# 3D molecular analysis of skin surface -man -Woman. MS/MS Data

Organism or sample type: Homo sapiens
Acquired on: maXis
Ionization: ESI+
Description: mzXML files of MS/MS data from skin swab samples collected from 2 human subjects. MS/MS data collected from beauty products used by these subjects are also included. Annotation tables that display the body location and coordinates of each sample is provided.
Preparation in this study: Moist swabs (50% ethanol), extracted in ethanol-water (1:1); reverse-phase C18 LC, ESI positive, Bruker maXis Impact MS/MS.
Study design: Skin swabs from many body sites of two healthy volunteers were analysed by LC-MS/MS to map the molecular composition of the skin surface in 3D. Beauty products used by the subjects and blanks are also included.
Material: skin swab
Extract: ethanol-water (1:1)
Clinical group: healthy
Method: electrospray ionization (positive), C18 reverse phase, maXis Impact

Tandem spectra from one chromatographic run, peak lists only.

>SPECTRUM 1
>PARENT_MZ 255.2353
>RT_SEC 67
m/e        Relative
108.0828   63.3
131.0424   66.7
141.0879   65.0
142.9927   100.0
163.0251   85.0
181.0510   48.3
185.1550   71.7
197.0020   51.7
207.0487   75.0
216.9640   75.0
219.2123   66.7
231.0420   81.7
237.2129   48.3
239.1432   66.7
END

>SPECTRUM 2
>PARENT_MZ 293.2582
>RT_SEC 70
m/e        Relative
116.9688   25.7
134.0623   17.3
139.0375   19.9
153.0884   19.9
160.1346   100.0
161.0593   17.3
161.1401   24.3
172.0792   17.3
188.0257   18.6
198.9117   19.9
228.2193   16.4
242.9654   18.6
242.9933   18.2
246.0961   24.3
246.8209   18.2
271.1550   20.4
273.2198   18.6
275.2635   17.3
END

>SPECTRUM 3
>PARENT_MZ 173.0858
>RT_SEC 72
m/e        Relative
111.0744   27.8
114.0924   100.0
114.9864   12.2
116.9904   33.0
130.0148   82.6
130.0397   58.3
130.9673   33.0
131.0584   10.4
132.1269   17.4
133.0205   13.0
145.1040   42.6
151.0172   31.3
157.9991   47.8
158.0878   34.8
171.0339   23.5
171.1511   46.9
END

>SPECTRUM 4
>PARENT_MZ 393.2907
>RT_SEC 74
m/e        Relative
142.0255   46.5
148.9917   39.4
149.0218   100.0
164.0049   44.4
205.0348   44.4
230.8908   35.4
245.0606   38.4
267.2659   61.6
273.0258   54.5
308.1530   52.5
310.0248   41.4
322.9218   70.7
325.2290   36.4
328.1930   35.4
354.0279   46.5
363.2463   47.5
373.2634   38.4
378.2901   40.4
END

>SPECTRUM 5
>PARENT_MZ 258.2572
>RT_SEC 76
m/e        Relative
77.0429    42.5
99.0421    39.1
147.9586   57.5
153.9242   66.7
157.0485   41.4
193.0472   43.7
195.0988   41.4
196.0061   35.6
196.9741   44.8
205.0348   50.6
214.9957   47.1
217.0051   43.7
219.0149   47.1
233.0367   66.7
239.1547   100.0
240.0519   37.9
243.1670   51.7
250.0517   34.5
END

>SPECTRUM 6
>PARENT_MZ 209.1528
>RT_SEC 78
m/e        Relative
124.9702   88.7
128.9843   81.1
133.0090   84.9
150.9340   66.0
174.9891   90.5
188.9902   100.0
191.0642   66.0
195.1238   94.3
200.1007   90.5
207.0637   94.3
END

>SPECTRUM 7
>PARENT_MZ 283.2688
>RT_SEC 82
m/e        Relative
95.0856    83.0
131.0014   89.4
158.9321   93.6
167.9352   87.3
192.9781   93.6
202.0790   70.2
213.1786   100.0
223.0952   95.8
237.0213   89.4
243.2355   85.1
249.1462   89.4
249.1839   87.3
251.0755   93.6
266.0959   74.5
267.1390   76.6
268.0408   74.5
276.8770   70.2
281.0919   100.0
END

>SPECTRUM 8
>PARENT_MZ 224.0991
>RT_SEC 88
m/e        Relative
107.0179   28.3
111.0827   50.9
124.9769   83.0
139.1186   41.5
139.9885   60.4
142.9854   69.8
145.0656   75.5
164.9620   56.6
176.0042   64.2
179.0136   75.5
182.0486   64.2
182.9465   83.0
195.1156   26.4
196.0591   96.2
203.8056   24.5
204.9864   18.9
205.0901   100.0
208.1068   64.2
END

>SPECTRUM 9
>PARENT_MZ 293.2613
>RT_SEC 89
m/e        Relative
94.1062    15.4
111.0491   12.0
117.8594   12.0
121.0306   12.8
123.0426   10.5
124.0509   13.6
139.0368   47.1
139.0552   14.7
139.0717   12.0
140.0473   16.2
147.0571   12.6
157.0111   12.0
160.1326   100.0
161.1355   13.4
241.0736   13.4
260.9592   11.0
274.2243   11.5
277.2149   13.4
END

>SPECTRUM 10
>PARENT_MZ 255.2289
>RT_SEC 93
m/e        Relative
101.9268   84.6
111.0408   57.7
111.0786   78.9
139.1116   94.2
181.9331   65.4
185.1226   67.3
192.9229   76.9
194.9960   98.1
195.0683   94.2
207.0116   44.2
221.0756   78.9
222.1867   100.0
237.2083   48.1
239.1417   69.2
241.1788   94.2
251.8646   9.6
253.0916   65.4
255.2268   73.1
END

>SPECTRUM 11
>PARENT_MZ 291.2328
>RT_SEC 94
m/e        Relative
109.0305   43.5
123.0481   46.7
124.1130   53.3
130.9992   43.5
139.0397   47.8
140.1133   50.0
142.1231   66.3
144.0463   50.0
146.1150   51.1
149.0160   52.2
160.1312   100.0
161.1363   64.1
249.0050   55.4
250.1935   42.4
273.2129   48.9
274.2112   48.9
289.1773   48.9
289.2246   46.7
END

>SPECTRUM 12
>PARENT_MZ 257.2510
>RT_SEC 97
m/e        Relative
102.9803   21.5
103.0773   21.5
117.0916   22.1
121.1029   30.7
134.9625   33.7
139.1492   27.0
157.1209   32.5
225.1481   45.4
237.1103   17.2
237.2267   28.2
239.1454   40.5
240.0983   19.0
255.0266   16.0
255.2332   30.7
257.2478   100.0
END

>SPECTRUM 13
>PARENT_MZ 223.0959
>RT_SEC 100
m/e        Relative
115.9851   80.7
116.9731   75.4
133.0687   68.4
141.9592   98.2
142.9663   73.7
157.8776   49.1
164.9671   47.4
179.0269   100.0
182.9842   50.9
183.9870   64.9
195.0989   24.6
200.9716   59.7
201.0619   22.8
219.0577   8.8
221.0815   73.7
221.2325   70.2
223.0928   80.7
END

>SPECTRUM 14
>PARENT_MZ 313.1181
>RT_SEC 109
m/e        Relative
91.9622    20.7
172.1341   50.0
229.0439   33.7
230.0661   34.8
242.7840   5.4
267.1588   42.4
276.1360   51.1
296.0882   62.0
311.1649   100.0
313.1138   69.6
END

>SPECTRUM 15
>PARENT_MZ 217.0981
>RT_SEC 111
m/e        Relative
82.0937    1.3
91.0521    11.4
115.0525   9.1
127.0546   9.9
130.0715   10.6
143.0737   16.5
143.9747   12.2
144.0808   100.0
145.0831   23.0
146.1535   8.1
153.9391   3.8
156.0824   11.9
173.0985   10.1
178.0006   8.6
183.1026   21.5
185.0143   8.1
189.0751   13.4
217.1015   66.8
END

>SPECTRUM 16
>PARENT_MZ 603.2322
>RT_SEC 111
m/e        Relative
116.0709   57.3
144.0774   54.7
164.1196   64.0
199.0146   53.3
257.1508   69.3
259.1460   61.3
264.9934   53.3
287.0997   58.6
329.1637   60.0
386.0870   69.3
391.2739   80.0
431.0885   65.3
455.1627   76.0
473.1609   61.3
498.1133   53.3
528.4221   77.3
559.2964   56.0
603.2273   100.0
END

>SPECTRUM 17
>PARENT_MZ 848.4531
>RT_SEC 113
m/e        Relative
276.1656   19.5
297.1400   84.1
297.1980   21.2
298.1440   43.8
300.1461   20.8
399.1308   29.2
402.1303   32.7
465.9117   26.1
486.2148   19.5
487.2025   24.3
571.2937   100.0
573.2798   31.0
573.8290   20.3
574.2669   35.8
727.2772   21.2
798.9070   26.1
807.9941   27.0
808.0532   19.5
END

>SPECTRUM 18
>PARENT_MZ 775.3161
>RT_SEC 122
m/e        Relative
170.0748   20.3
280.1252   17.3
295.0821   17.7
297.1406   82.3
298.1475   36.3
299.1505   18.1
302.1111   18.6
312.0852   18.1
369.1110   20.7
461.1771   17.7
471.1110   19.8
501.1573   100.0
501.2132   23.6
502.1644   44.3
577.6254   21.9
680.7159   18.6
697.9217   28.3
710.2521   20.3
END

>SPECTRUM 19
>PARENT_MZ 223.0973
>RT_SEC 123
m/e        Relative
98.9709    24.9
122.8436   27.7
123.1173   28.2
124.0066   20.3
137.0630   36.7
141.9616   18.6
173.1957   18.1
179.0669   27.1
183.0623   18.1
184.9601   19.2
185.0197   14.1
193.0611   32.8
203.0478   23.2
207.0030   33.3
211.1120   33.9
214.0921   31.6
221.0756   20.9
223.0956   100.0
END

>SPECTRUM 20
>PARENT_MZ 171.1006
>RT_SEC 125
m/e        Relative
112.0244   50.5
114.0897   52.5
125.0615   41.6
126.9873   43.6
136.9022   40.6
152.0093   43.6
169.0520   62.4
171.1008   100.0
END

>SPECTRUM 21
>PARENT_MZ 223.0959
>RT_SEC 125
m/e        Relative
108.0497   25.7
119.0833   21.9
131.1040   2.7
139.0834   27.8
147.0619   14.4
171.1250   5.9
181.0644   23.5
188.1185   21.4
200.9969   26.7
205.0747   30.0
206.0077   11.2
207.1003   17.1
207.1347   21.4
223.0942   100.0
END

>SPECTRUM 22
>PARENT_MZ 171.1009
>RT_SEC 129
m/e        Relative
108.0146   53.5
109.0284   52.4
110.9758   70.2
111.1142   14.3
125.0949   57.2
132.0062   64.3
141.0548   23.8
143.1092   48.8
168.8960   15.5
169.0516   100.0
END

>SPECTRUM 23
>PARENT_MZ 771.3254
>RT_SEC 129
m/e        Relative
138.0573   36.2
163.0252   34.6
179.0465   58.4
292.3536   33.8
293.1523   100.0
294.1590   33.1
295.1300   46.9
297.1466   36.9
386.0362   36.9
397.1574   37.7
425.1671   39.2
434.9067   40.8
463.1495   36.2
501.1623   46.1
570.8298   36.9
641.3221   43.8
654.6149   33.8
666.4504   41.5
END

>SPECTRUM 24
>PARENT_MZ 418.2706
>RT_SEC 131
m/e        Relative
85.9342    55.6
133.0596   47.8
149.0209   41.1
158.9949   44.4
181.0511   61.1
201.0365   48.9
223.1043   57.8
228.0060   47.8
253.1170   65.6
284.8785   48.9
297.1404   38.9
335.0827   38.9
344.1081   66.7
358.2787   61.1
380.0652   41.1
398.2410   50.0
401.2402   100.0
402.2593   50.0
END

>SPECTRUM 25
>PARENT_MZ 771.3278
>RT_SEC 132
m/e        Relative
97.0989    24.6
144.0272   20.8
162.0204   55.1
179.0509   64.7
180.0562   22.2
291.0143   24.2
293.1534   100.0
294.1476   22.7
297.1383   25.6
305.0863   21.7
398.1534   21.7
478.2348   21.3
517.1283   25.1
540.7766   30.4
671.0770   22.7
683.4655   28.0
724.4142   30.0
767.0226   31.9
END

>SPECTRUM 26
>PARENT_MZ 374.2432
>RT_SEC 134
m/e        Relative
133.0824   20.8
137.0606   25.0
145.0847   26.8
151.0954   32.7
181.0804   31.0
196.9461   22.6
213.0130   25.6
217.0079   24.4
219.0679   29.8
223.0506   26.2
228.1140   24.4
251.1543   21.4
252.0919   39.3
267.2593   26.2
326.9899   25.6
351.2025   36.3
357.2146   100.0
358.2244   70.2
END

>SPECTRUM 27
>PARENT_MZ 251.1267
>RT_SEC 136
m/e        Relative
81.9468    8.5
88.9282    12.9
90.9382    11.9
124.0531   9.3
131.8502   8.9
154.9977   10.8
176.0701   10.8
186.8323   9.7
191.0284   8.9
191.1440   8.9
205.0832   8.9
207.0659   14.8
212.9782   15.9
221.0844   8.7
222.8961   13.8
229.0731   16.1
249.2153   10.2
251.1279   100.0
END

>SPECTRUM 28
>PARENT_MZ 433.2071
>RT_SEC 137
m/e        Relative
103.0570   16.0
124.9924   20.3
125.1104   16.5
145.0416   18.4
192.0392   23.1
212.0788   19.3
212.9665   22.2
228.0839   20.3
236.9998   17.5
252.0287   16.5
264.9738   20.8
303.0873   17.0
340.0809   18.4
350.9192   26.9
373.1340   23.6
375.1294   20.3
413.2244   21.7
433.2034   100.0
END

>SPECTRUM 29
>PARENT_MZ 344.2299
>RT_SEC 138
m/e        Relative
105.0342   23.3
110.0322   24.3
124.0530   22.8
125.0547   22.8
125.0770   25.7
133.0868   48.0
142.0943   24.8
153.0522   35.4
185.0800   99.0
229.1130   32.5
239.1216   21.4
241.1477   24.3
247.1210   25.2
269.1170   34.5
288.1391   23.3
326.1411   25.2
327.2033   100.0
328.2000   31.5
END

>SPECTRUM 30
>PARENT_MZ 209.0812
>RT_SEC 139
m/e        Relative
152.8963   20.0
164.0711   17.3
167.8836   27.6
175.1576   15.1
178.0642   26.0
183.0972   29.7
189.9215   24.3
191.1137   20.5
192.1192   20.0
195.2183   22.2
207.1059   27.0
209.0820   100.0
END

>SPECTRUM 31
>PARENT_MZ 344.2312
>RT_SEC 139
m/e        Relative
119.0485   24.6
125.9823   23.2
130.8921   23.2
133.0892   69.6
139.0378   21.7
145.0494   21.7
149.0937   24.6
153.0517   22.2
185.0807   82.6
191.0339   21.7
192.8150   24.2
214.1213   22.7
222.1450   21.7
229.0829   22.2
275.1412   22.7
283.1713   24.2
308.1878   24.2
327.2014   100.0
END

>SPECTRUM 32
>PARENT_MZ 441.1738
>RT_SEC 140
m/e        Relative
106.0729   13.3
112.9425   20.1
120.0301   15.1
123.0598   18.6
204.9977   15.1
207.0659   15.1
215.1270   19.7
277.0294   14.8
279.2564   17.0
288.1695   14.8
303.0838   19.3
304.0270   15.5
347.1083   19.3
357.9366   22.4
364.1001   15.1
405.2131   16.3
424.2359   15.5
441.1734   100.0
END

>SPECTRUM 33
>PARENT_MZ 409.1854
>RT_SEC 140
m/e        Relative
172.0686   22.2
222.0827   32.9
248.9891   24.5
251.1134   28.1
262.1049   21.0
268.0733   38.3
278.1527   24.0
279.1800   26.3
281.2454   29.9
295.0341   21.0
303.0804   27.5
312.1519   31.1
337.1695   25.1
347.2603   22.2
371.2129   22.2
380.1309   23.4
407.2347   25.1
409.1824   100.0
END

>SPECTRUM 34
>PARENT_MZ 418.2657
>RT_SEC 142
m/e        Relative
101.0586   22.3
131.0470   24.3
133.0847   22.3
167.0697   23.3
251.1480   23.8
257.1570   42.2
261.0968   21.9
294.0948   22.3
323.7089   23.3
336.1543   28.1
357.9365   25.2
359.0707   23.3
398.1612   25.2
401.2396   100.0
402.2579   23.8
406.3435   27.2
416.2478   23.3
418.2620   30.1
END

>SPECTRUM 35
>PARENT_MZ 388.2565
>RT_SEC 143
m/e        Relative
133.0871   15.9
139.1068   9.4
149.0246   26.0
165.0847   10.1
167.0312   9.5
177.1106   15.9
195.1210   9.5
206.1219   9.4
283.1740   14.9
286.1427   8.9
327.2036   10.6
334.2888   9.2
336.9357   11.1
366.3056   9.2
371.2288   100.0
372.2341   35.4
386.1942   9.7
388.2519   37.4
END

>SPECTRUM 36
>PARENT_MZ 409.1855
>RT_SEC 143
m/e        Relative
181.0831   14.1
191.0752   13.4
197.1389   15.4
205.9905   12.1
212.9985   15.1
233.0367   15.4
266.0342   13.1
280.1352   13.1
318.2715   19.0
320.9684   13.8
341.2369   17.7
364.2179   13.8
388.2797   16.7
389.3589   16.7
390.3727   16.4
391.2068   18.4
406.6807   15.4
409.1808   100.0
END

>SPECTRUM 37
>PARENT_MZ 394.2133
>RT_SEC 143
m/e        Relative
110.0742   15.9
116.0858   15.9
130.0488   18.9
151.0367   18.9
156.0767   55.6
239.0816   16.3
293.9516   16.7
312.0289   17.4
331.1307   18.9
333.2744   16.7
335.9391   16.7
347.1788   16.3
370.2129   16.7
376.7279   18.5
385.2114   22.2
389.4571   18.9
392.1933   18.9
394.2114   100.0
END

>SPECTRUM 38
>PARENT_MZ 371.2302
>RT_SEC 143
m/e        Relative
107.0878   66.7
127.9692   66.7
133.0893   76.8
141.0240   73.9
177.1105   100.0
185.0927   62.3
192.0751   85.5
236.0632   65.2
241.1385   58.0
265.1585   65.2
281.1487   56.5
323.2079   76.8
331.0981   66.7
342.1503   60.8
346.0302   88.4
351.8257   56.5
354.1888   59.4
369.1519   66.7
END

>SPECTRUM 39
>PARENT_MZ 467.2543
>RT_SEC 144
m/e        Relative
142.0943   100.0
165.0157   60.7
207.0630   85.7
233.1096   76.8
263.9899   67.9
265.1391   78.6
266.0959   76.8
268.0831   62.5
279.1272   98.2
345.0721   76.8
350.0697   92.9
359.1802   71.4
365.1832   92.9
373.1288   66.1
374.9493   91.1
410.1878   71.4
447.4170   73.2
448.1834   82.1
END

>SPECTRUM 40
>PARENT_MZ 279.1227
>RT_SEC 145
m/e        Relative
121.0831   29.4
128.0075   35.6
128.9820   30.0
149.0233   31.9
151.0563   35.0
161.9824   37.5
163.9590   25.0
169.0900   27.5
171.1250   30.6
214.0542   23.8
216.9933   32.5
221.0844   27.5
223.1458   35.6
224.0463   38.1
244.1300   35.6
259.0915   24.4
277.1056   31.9
279.1216   100.0
END

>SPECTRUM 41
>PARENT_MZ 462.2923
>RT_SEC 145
m/e        Relative
101.9509   30.8
211.1351   33.8
215.1358   36.8
239.1463   28.6
244.1548   42.1
250.0706   33.1
263.1790   34.6
279.1169   35.3
303.0181   42.8
303.0839   35.3
312.1660   34.6
355.1634   40.6
375.9520   33.1
409.2453   26.3
412.0926   27.8
445.2616   100.0
446.2729   53.4
462.2909   50.4
END

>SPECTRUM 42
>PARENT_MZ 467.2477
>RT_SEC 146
m/e        Relative
120.0844   27.2
137.0233   23.6
139.0364   19.5
167.0749   22.6
177.0141   26.1
194.1010   20.5
243.0956   19.5
279.1193   24.1
280.1218   20.0
288.1526   21.0
291.0245   26.1
315.1160   25.6
359.1651   20.0
409.1889   31.8
413.6898   27.7
437.2129   22.0
447.1013   20.0
467.2494   100.0
END

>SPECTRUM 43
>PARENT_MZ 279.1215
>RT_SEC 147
m/e        Relative
115.0077   26.7
120.0832   39.7
121.0284   37.0
141.0950   26.7
145.9706   37.7
153.0957   30.1
178.1094   39.0
185.0602   32.2
187.1071   32.2
189.0535   26.7
212.1396   30.8
213.0740   34.3
213.1438   37.7
243.1297   35.6
245.0699   30.8
260.1593   30.8
277.1056   34.9
279.1204   100.0
END

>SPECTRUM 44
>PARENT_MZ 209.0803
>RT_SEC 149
m/e        Relative
121.0743   13.6
137.0629   17.6
140.1133   12.6
145.8624   8.3
149.0937   13.0
155.0596   17.3
164.0711   19.3
165.0821   8.3
165.9937   11.6
166.0321   18.6
174.0111   7.0
175.2103   4.7
181.1259   15.0
183.1484   13.0
189.0832   11.3
207.1002   9.0
207.1380   16.3
209.0801   100.0
END

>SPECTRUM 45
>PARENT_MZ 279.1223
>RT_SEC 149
m/e        Relative
105.0730   55.7
109.0657   57.7
120.0813   46.4
126.0113   46.4
131.0037   47.4
137.0932   44.3
162.0254   55.7
166.0603   46.4
183.1134   49.5
193.0831   47.4
207.1375   43.3
212.1599   44.3
219.0579   53.6
221.0757   43.3
232.1595   46.4
235.1254   58.7
243.1576   49.5
279.1215   100.0
END

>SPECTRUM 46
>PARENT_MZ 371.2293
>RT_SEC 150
m/e        Relative
126.0649   27.6
133.0883   30.7
138.0221   31.3
177.1097   50.3
221.1348   27.6
239.1338   33.1
239.1556   33.7
241.9982   34.4
271.1055   29.4
298.1667   27.6
305.9070   31.3
321.1394   35.6
327.2038   28.2
329.2031   31.9
346.2448   28.2
369.1413   36.2
369.1896   33.7
371.2299   100.0
END

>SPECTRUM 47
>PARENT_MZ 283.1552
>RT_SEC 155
m/e        Relative
135.0804   12.2
156.0325   16.3
158.9948   12.8
162.0710   14.9
162.1039   12.2
167.0594   11.7
171.0858   14.3
189.0558   11.4
195.0293   14.6
227.0661   16.6
229.0467   15.7
251.1196   13.7
258.0833   13.1
259.1747   13.7
265.1381   17.2
269.2737   12.5
281.1384   30.9
283.1534   100.0
END

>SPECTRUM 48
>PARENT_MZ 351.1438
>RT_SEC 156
m/e        Relative
162.9082   25.6
166.8409   24.4
179.0721   49.4
192.1137   26.9
203.0817   20.0
221.9789   23.1
250.0800   28.1
254.1309   18.8
276.1456   33.1
281.0919   26.9
284.1330   27.5
289.1094   23.8
322.1532   26.2
334.1650   17.5
338.8086   20.6
349.1267   26.9
349.2063   28.1
351.1464   100.0
END

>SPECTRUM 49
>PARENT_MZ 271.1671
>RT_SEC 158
m/e        Relative
103.0247   54.2
110.1408   43.9
123.0465   44.8
134.0231   48.6
144.9960   41.1
185.0504   54.2
193.0610   64.5
196.1035   42.1
209.0712   50.5
209.1198   49.5
210.0606   42.1
211.0769   56.1
215.1240   45.8
220.9838   47.7
250.0848   57.0
251.0912   48.6
254.1119   43.9
269.1200   100.0
END

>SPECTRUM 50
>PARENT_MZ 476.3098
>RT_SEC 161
m/e        Relative
112.0475   6.7
133.0870   19.2
177.1107   18.8
178.1412   6.2
213.0449   7.5
221.1343   17.2
265.1606   12.1
274.0595   6.3
309.1906   11.4
371.2338   5.9
391.1043   8.1
408.3599   8.0
458.9828   6.0
459.2816   100.0
459.3464   7.2
460.2828   22.4
461.2932   11.8
476.3057   47.0
END

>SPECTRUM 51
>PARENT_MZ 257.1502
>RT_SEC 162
m/e        Relative
101.0686   29.2
111.0848   41.7
125.0214   28.5
128.1098   31.9
129.0687   38.2
130.0513   38.9
130.0737   28.5
147.0815   100.0
148.0772   31.2
162.9971   37.5
165.0949   37.5
188.1675   32.6
193.0278   41.7
197.0746   36.8
198.1152   35.4
212.1309   40.3
239.1509   56.2
240.1197   43.0
END

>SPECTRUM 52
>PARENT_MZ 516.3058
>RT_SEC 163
m/e        Relative
133.0870   26.6
173.0912   9.8
183.0350   10.0
239.1574   10.5
242.0479   11.3
243.1266   10.3
258.1537   10.9
306.1683   16.3
332.1418   9.6
346.0746   10.3
411.2177   11.9
412.2240   9.6
432.6681   11.1
437.2336   9.8
499.2740   100.0
500.2774   43.7
501.2758   9.8
516.2997   50.8
END

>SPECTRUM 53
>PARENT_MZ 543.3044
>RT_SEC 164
m/e        Relative
133.0854   14.7
167.0710   17.2
177.1149   22.1
181.0482   20.0
243.1219   14.6
287.1453   9.8
305.1557   24.6
345.2014   9.5
350.1963   14.0
455.2620   9.1
463.4876   9.6
497.5890   10.9
498.4884   23.3
499.2818   17.4
501.7261   9.6
508.5158   9.6
541.1863   20.7
543.3024   100.0
END

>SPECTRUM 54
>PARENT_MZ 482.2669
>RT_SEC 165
m/e        Relative
124.9880   41.4
151.0367   41.4
189.0887   44.3
190.0587   45.2
205.0860   100.0
211.0927   46.2
241.0845   43.3
267.1579   46.2
278.8575   44.3
281.1219   43.3
334.3542   50.0
336.7055   49.1
347.1824   45.2
402.6532   48.1
434.1928   51.0
437.1463   53.9
467.2313   41.4
482.2634   91.3
END

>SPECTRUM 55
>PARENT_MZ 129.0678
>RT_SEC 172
m/e        Relative
102.0554   19.7
129.0650   100.0
END

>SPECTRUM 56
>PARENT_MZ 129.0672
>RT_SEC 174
m/e        Relative
117.5183   5.6
129.0657   100.0
END

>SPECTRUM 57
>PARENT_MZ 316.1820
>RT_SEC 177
m/e        Relative
100.0528   19.0
113.0610   26.3
131.0744   16.6
133.0850   17.8
155.0877   16.6
166.0902   31.4
188.1142   24.5
195.1267   28.1
197.1098   68.9
219.1252   32.3
220.1209   16.9
232.1300   16.6
241.1410   23.6
296.0857   21.8
305.1606   21.4
307.6819   17.2
314.2166   16.9
316.1793   100.0
END

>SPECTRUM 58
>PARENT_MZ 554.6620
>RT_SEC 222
m/e        Relative
151.0366   77.5
205.0915   80.3
265.1647   85.9
309.1595   88.7
316.9022   77.5
337.1472   84.5
351.2283   78.8
393.2322   78.8
404.7321   83.1
468.9790   81.7
471.1493   78.8
525.3058   91.6
535.3252   90.1
539.9704   78.8
550.9680   81.7
551.2772   91.6
552.0756   80.3
552.2807   100.0
END

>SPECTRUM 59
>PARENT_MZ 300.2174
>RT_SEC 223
m/e        Relative
105.0708   16.7
115.0566   21.3
144.1011   18.4
152.0656   20.1
169.0613   18.4
189.1378   20.5
211.0695   18.8
211.0885   18.4
217.0928   23.0
222.1596   21.8
232.0623   22.2
239.8883   19.3
241.1493   16.7
245.1195   20.9
258.2526   17.2
267.0737   17.6
269.0678   19.7
300.2171   100.0
END

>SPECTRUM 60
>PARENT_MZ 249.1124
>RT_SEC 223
m/e        Relative
118.9920   5.7
163.0376   4.9
173.0934   6.6
174.0294   6.4
177.0537   8.4
181.0749   6.6
206.0932   6.4
207.1344   8.2
208.1037   6.7
214.1005   5.6
215.1384   7.7
218.0880   5.7
230.0385   7.1
232.0744   7.6
233.2005   8.0
238.0762   11.3
247.1239   5.9
249.1107   100.0
END
